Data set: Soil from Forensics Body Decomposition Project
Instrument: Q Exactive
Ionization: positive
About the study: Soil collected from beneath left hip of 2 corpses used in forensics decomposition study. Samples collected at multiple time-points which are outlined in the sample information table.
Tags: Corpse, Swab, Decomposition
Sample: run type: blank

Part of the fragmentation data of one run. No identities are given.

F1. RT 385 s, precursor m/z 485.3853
strong (>30%): 485.384 185.030 171.014 167.055 239.094
medium (5-30%): 397.295 169.035 167.019 149.045 186.030 155.019 221.084 91.058 153.003
weak (<5%): 225.042 95.086 172.013 187.026 83.086 81.070 97.102 223.063 221.103 109.102 251.113 183.051 151.025 447.348

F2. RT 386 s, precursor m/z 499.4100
strong (>30%): 171.014
medium (5-30%): 172.016 155.019 173.013 239.113 476.402 153.003 475.399 477.401 240.114 392.308 391.305
weak (<5%): 156.021 157.018 241.115 223.118 154.005 221.102 155.000 393.305 172.996

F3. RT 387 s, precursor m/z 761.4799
strong (>30%): 761.484
weak (<5%): 225.045 299.065 95.087 90.093 91.929 83.087 81.071 692.142 486.045 229.004 268.981 455.496 243.299 378.806 125.901 89.061

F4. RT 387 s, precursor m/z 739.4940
strong (>30%): 433.298 229.001 434.299 214.986 739.503
medium (5-30%): 247.012 213.010 232.997 307.211 281.105 267.090 171.014 248.995 283.089 197.011 198.994 254.967 435.307 297.105 325.084 230.005 230.984 225.047 147.122 239.117 351.190 447.355 308.218

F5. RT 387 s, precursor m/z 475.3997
strong (>30%): 171.014
medium (5-30%): 89.060 155.019 172.016 133.086 239.114 173.013 153.005 391.310
weak (<5%): 229.004 95.087 172.997 434.306 240.118 408.311 223.120 282.113 87.045

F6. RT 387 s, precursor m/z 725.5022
strong (>30%): 725.506
medium (5-30%): 225.043 227.022 461.330 707.516 685.452
weak (<5%): 171.016 455.305 167.057 708.504 229.004 319.229 109.102 637.552 81.071 611.420 95.087 211.030 456.310 265.180 325.259 209.051 527.331 640.439 691.518 400.684 577.023 314.376

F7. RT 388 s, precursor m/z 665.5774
strong (>30%): 171.014 665.581
medium (5-30%): 155.019 391.305 153.003 643.587 631.494 311.294 407.302 172.016
weak (<5%): 644.593 170.994 389.295 392.313 649.515

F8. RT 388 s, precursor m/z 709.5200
strong (>30%): 709.521
weak (<5%): 691.523 692.508 693.519 379.230 303.234 455.305 691.615

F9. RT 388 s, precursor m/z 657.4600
strong (>30%): 657.469 171.017 173.013
medium (5-30%): 172.017 639.542 638.541 155.021 153.005 95.087 407.301 408.303 81.071 95.018 409.302 157.018 109.103 97.103 640.544 172.996 83.086
weak (<5%): 156.021 447.354 155.002 154.005 325.261 123.119 89.061 174.013

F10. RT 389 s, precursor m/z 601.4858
strong (>30%): 229.001 214.986 213.006
medium (5-30%): 247.012 232.996 230.001 197.011 198.991 230.983 248.995 215.989 281.105 267.089 214.007 283.089 248.016 231.002
weak (<5%): 297.100 233.996 198.012 299.079 217.001 231.020 216.983 210.991 249.014 447.346

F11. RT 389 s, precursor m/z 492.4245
strong (>30%): 171.014 475.399
medium (5-30%): 155.019 476.402 239.113 153.003 172.016 391.305 477.399
weak (<5%): 173.013 223.118 240.114 221.102 392.307 457.387 156.021 137.009

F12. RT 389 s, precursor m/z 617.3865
strong (>30%): 617.387 229.001
medium (5-30%): 247.016 213.010 230.001 281.105 214.985 297.101 231.002 197.011
weak (<5%): 233.000 248.017 214.010 282.112 449.302 298.107 231.016 215.988 109.103 212.988 447.355 171.016 249.014 198.014 89.061 558.173 234.996 216.985

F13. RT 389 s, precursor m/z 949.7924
strong (>30%): 171.014 475.399
medium (5-30%): 239.113 476.402 155.019 391.305 229.001 153.003 601.485 769.674 172.014 770.675 223.118 602.489
weak (<5%): 240.114 477.402 247.012 221.103 214.986 213.006 392.307 457.387 254.963 232.996 447.348 771.677 240.982 603.487

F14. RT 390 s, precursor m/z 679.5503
strong (>30%): 679.548
weak (<5%): 171.016 495.269

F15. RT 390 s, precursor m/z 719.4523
strong (>30%): 719.453
medium (5-30%): 147.120 171.016
weak (<5%): 91.059 263.085 217.200 447.355 89.061 81.071 193.032 582.441 459.927 109.102 121.103 105.074 201.173

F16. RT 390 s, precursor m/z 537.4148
strong (>30%): 537.412 497.381
medium (5-30%): 498.384 299.062 300.062 167.058 301.059
weak (<5%): 223.067 91.059 225.045 497.312 282.284 498.316 344.979

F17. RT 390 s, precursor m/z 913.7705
strong (>30%): 254.967 240.983 255.003 268.978 274.989 325.077
medium (5-30%): 256.978 272.978 270.995 255.967 258.995 339.099 256.003 241.983 577.360 289.004 269.978 257.979 273.014 663.472 240.947 257.018 275.994 493.274 326.084 409.178 593.399 254.938

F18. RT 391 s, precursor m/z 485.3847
strong (>30%): 485.384 185.030 171.014
medium (5-30%): 239.094 167.055 397.295 169.035 167.019 186.029 155.019 149.045 153.003 221.084
weak (<5%): 91.058 172.014 225.043 187.026 95.086 223.063 83.086 221.102 81.070 97.102 183.051 251.113 109.101 447.348 170.035

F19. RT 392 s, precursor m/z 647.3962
strong (>30%): 647.396
weak (<5%): 229.005 171.016 95.087 200.239 247.015 81.071 542.702 85.102 123.118 372.172 155.022 121.104 214.753 129.156 88.116

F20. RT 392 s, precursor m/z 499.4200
strong (>30%): 171.014
medium (5-30%): 172.016 155.019 239.113 173.013 153.003 476.402 475.399 240.114 391.305 477.401 392.307
weak (<5%): 156.021 223.118 157.018 241.114 154.005 155.000 221.102 393.305 172.996 447.347

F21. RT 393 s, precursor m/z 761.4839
strong (>30%): 761.483
weak (<5%): 95.087 588.220 90.093 97.102

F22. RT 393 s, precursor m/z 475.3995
strong (>30%): 171.014 475.402 89.060
medium (5-30%): 155.019 133.086 239.117 172.017 173.014 200.240 153.005
weak (<5%): 177.113 229.004 391.310 459.281 109.102 121.869 95.087 173.000 81.071

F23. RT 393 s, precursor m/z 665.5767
strong (>30%): 171.014 665.576
medium (5-30%): 155.019 391.306 643.588 631.491 153.003 311.295 407.301 172.014 644.594
weak (<5%): 392.312 649.510 389.295

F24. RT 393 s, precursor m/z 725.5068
strong (>30%): 725.507
medium (5-30%): 225.043 227.022 707.503 461.329 685.438 708.503 319.230 455.307 171.017 211.030
weak (<5%): 686.439 541.345 229.004 709.589 95.087 527.331 553.383 595.389 325.263 147.121 681.538 456.307 555.363 338.651 622.885 612.425 83.087

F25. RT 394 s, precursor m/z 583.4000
strong (>30%): 583.399
weak (<5%): 171.016 329.251 561.396 229.006 89.061 562.395 566.460 565.460 472.894 543.372 291.843 130.160 99.951 191.787 82.992 85.010

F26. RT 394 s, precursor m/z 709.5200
strong (>30%): 709.521
weak (<5%): 691.506 692.508 693.521 379.228 455.299 303.235 539.403 623.488

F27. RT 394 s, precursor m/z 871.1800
strong (>30%): 871.179
medium (5-30%): 269.017
weak (<5%): 814.139 377.653 285.013 274.993 416.189 234.000

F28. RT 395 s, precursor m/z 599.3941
strong (>30%): 599.394 229.001
medium (5-30%): 214.986 200.237 247.012 213.006 232.996 197.012 198.994 281.105 248.991 230.981 201.241
weak (<5%): 267.089 297.105 299.079 283.089 513.358 89.061 231.021 447.356 228.971 435.287 133.087 559.360 509.351 531.360 217.004

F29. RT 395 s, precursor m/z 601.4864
strong (>30%): 229.001 214.986 247.012 213.006
medium (5-30%): 232.996 230.001 197.012 198.991 281.105 248.995 267.089 215.986 283.089 248.012 230.983 297.101 214.010 231.002
weak (<5%): 447.346 198.015 299.085 231.021 282.107 233.997 435.276 217.005 216.983 268.095

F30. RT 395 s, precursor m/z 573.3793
strong (>30%): 573.379
medium (5-30%): 229.005 557.374 130.161
weak (<5%): 245.091 213.010 247.016 413.283 227.026 214.988 225.045 197.014 230.005 109.103 89.061 293.145 211.030 232.999 81.071 95.087 295.141 248.996 82.892 555.396 112.898
